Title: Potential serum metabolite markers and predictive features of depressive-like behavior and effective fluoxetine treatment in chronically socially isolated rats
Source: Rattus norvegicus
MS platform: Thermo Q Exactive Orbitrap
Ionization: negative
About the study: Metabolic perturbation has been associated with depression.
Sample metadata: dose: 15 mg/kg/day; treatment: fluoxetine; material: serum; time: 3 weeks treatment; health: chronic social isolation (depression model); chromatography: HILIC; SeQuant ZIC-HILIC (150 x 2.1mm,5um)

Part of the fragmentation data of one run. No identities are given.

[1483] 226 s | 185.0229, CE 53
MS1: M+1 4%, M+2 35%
> 50.6221 [75]
> 53.0275 [73]
> 68.6096 [86]
> 71.8210 [81]
> 86.4422 [96]
> 91.4189 [92]
> 137.4217 [100]
> 142.0767 [89]

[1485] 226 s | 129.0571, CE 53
> 69.9006 [62]
> 78.9095 [54]
> 84.9433 [72]
> 99.0095 [100]

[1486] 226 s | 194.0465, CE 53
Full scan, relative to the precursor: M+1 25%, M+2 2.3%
> 51.9971 [19]
> 67.0317 [22]
> 79.9577 [100]
> 115.9419 [36]

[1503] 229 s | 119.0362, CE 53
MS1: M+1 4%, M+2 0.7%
> 66.0529 [42]
> 72.9935 [71]
> 73.9965 [100]
> 91.9758 [72]

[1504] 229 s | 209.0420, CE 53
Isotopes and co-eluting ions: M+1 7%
> 55.2180 [35]
> 57.4887 [40]
> 61.9882 [100]
> 85.4640 [44]
> 92.3714 [44]
> 97.0656 [44]
> 112.8227 [42]
> 204.8378 [43]

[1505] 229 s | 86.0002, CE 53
> 75.1044 [28]
> 86.0001 [100]

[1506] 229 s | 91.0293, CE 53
> 52.0511 [18]
> 64.9547 [17]
> 77.0350 [21]
> 91.0293 [100]

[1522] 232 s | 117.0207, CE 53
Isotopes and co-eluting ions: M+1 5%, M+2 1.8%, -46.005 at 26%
> 71.0502 [29]
> 73.0297 [100]
> 91.9753 [51]
> 99.9269 [95]

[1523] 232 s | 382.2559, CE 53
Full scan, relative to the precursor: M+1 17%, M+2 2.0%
> 61.9883 [100]
> 91.1468 [2]
> 110.7110 [2]
> 131.5373 [3]
> 203.5979 [2]
> 276.5330 [3]

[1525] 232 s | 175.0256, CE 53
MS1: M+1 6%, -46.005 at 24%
> 57.7294 [29]
> 61.4174 [28]
> 81.4093 [33]
> 87.0095 [100]
> 90.8667 [32]
> 104.4008 [35]

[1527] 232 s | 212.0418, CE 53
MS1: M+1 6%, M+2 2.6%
> 77.1208 [81]
> 85.6061 [95]
> 107.5127 [82]
> 107.9122 [89]
> 109.4125 [75]
> 167.2887 [100]
> 180.7008 [86]
> 193.5024 [97]
> 197.9830 [87]

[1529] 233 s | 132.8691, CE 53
> 82.9411 [13]
> 91.9743 [19]
> 132.8695 [100]

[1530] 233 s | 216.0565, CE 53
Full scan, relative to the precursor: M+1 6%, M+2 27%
> 82.9341 [13]
> 84.0176 [12]
> 97.8741 [14]
> 107.9244 [13]
> 114.0256 [100]
> 163.0993 [14]
> 216.0567 [81]

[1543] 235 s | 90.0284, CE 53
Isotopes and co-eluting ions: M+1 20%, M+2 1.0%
> 51.2916 [3]
> 57.8039 [3]
> 57.9973 [3]
> 90.0284 [100]

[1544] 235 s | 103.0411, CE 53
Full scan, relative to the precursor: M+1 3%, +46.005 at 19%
> 57.0344 [69]
> 59.0137 [100]
> 61.9882 [37]
> 91.9737 [31]
> 103.0413 [38]

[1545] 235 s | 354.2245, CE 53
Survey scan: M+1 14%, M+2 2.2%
> 61.9883 [100]
> 91.9758 [2]
> 137.0316 [2]
> 322.7140 [2]

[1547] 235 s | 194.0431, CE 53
> 79.9577 [100]
> 80.9656 [10]
> 106.9822 [10]
> 124.0085 [3]

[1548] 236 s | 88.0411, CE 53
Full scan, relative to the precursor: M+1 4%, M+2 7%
> 59.0137 [22]
> 83.4844 [14]
> 88.0408 [100]

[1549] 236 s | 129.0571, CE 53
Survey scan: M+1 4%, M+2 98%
> 85.0661 [26]
> 88.0410 [100]
> 89.0714 [14]
> 110.9381 [14]

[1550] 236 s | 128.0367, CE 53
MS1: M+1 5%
> 63.7122 [19]
> 75.6808 [19]
> 91.9735 [55]
> 115.9408 [20]
> 116.7180 [20]
> 128.0365 [100]

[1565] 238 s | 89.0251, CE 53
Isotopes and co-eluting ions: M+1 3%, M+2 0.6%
> 71.0139 [4]
> 87.0096 [2]
> 89.0251 [100]

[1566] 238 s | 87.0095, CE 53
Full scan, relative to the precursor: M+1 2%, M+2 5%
> 62.8617 [14]
> 72.6818 [15]
> 75.4352 [16]
> 79.1185 [17]
> 87.0094 [100]

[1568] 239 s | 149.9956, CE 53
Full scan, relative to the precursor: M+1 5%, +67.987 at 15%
> 51.3154 [26]
> 71.2769 [38]
> 91.9734 [61]
> 106.0056 [36]
> 114.7178 [43]
> 143.4322 [35]
> 149.9958 [100]

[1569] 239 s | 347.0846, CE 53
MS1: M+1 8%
> 53.6567 [9]
> 57.5284 [12]
> 59.5794 [11]
> 61.9882 [100]
> 70.7321 [11]
> 92.7607 [12]
> 108.0660 [12]
> 109.2964 [10]
> 143.3018 [12]
> 146.2995 [12]
> 148.6933 [12]
> 301.5252 [13]
> 310.8996 [14]

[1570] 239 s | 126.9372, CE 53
> 62.3043 [84]
> 62.7197 [76]
> 78.9183 [79]
> 82.9469 [100]
> 83.8329 [88]
> 94.2900 [86]
> 113.7784 [95]

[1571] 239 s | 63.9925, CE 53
> 56.1719 [1]
> 63.9926 [100]

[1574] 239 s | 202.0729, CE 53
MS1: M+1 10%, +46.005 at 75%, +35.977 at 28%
> 50.3472 [83]
> 58.4636 [90]
> 59.9378 [69]
> 67.0971 [71]
> 67.1136 [85]
> 106.2627 [82]
> 112.0416 [100]
> 161.3804 [86]
> 167.6467 [97]

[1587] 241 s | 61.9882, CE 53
> 61.9883 [100]

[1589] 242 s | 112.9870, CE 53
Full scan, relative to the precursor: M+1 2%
> 68.9958 [100]
> 69.0347 [11]
> 70.9854 [9]
> 91.9753 [12]

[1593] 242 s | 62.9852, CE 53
> 53.1484 [1]
> 53.5200 [2]
> 56.5653 [2]
> 57.4658 [2]
> 62.9853 [100]

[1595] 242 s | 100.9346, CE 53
> 65.0789 [91]
> 67.3997 [100]
> 84.7798 [93]

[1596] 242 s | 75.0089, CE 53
> 55.2986 [27]
> 59.5250 [30]
> 68.3986 [34]
> 75.0090 [100]

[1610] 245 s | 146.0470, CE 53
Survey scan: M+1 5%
> 54.4780 [33]
> 56.2855 [33]
> 59.0673 [41]
> 61.2408 [33]
> 74.0250 [100]
> 129.1969 [38]

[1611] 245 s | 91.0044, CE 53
> 53.4458 [85]
> 58.9622 [93]
> 62.6584 [100]
> 69.1601 [95]
> 70.7331 [94]

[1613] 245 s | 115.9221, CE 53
> 85.0585 [58]
> 90.1091 [67]
> 91.9725 [62]
> 99.9267 [100]

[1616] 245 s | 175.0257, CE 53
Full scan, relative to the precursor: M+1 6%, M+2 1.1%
> 51.5844 [50]
> 52.3614 [50]
> 67.7609 [49]
> 91.9766 [100]
> 160.4320 [56]

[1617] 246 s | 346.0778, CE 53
> 61.9882 [100]
> 173.8005 [23]
> 248.7569 [24]
> 283.0799 [24]

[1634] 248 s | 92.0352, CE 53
> 63.7638 [20]
> 69.2777 [20]
> 92.0353 [100]

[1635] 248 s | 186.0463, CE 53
> 71.9331 [10]
> 114.0257 [100]
> 130.9201 [11]
> 186.0461 [76]

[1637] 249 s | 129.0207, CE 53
> 67.1206 [30]
> 70.7839 [32]
> 71.4605 [31]
> 85.0301 [100]
> 123.0000 [34]
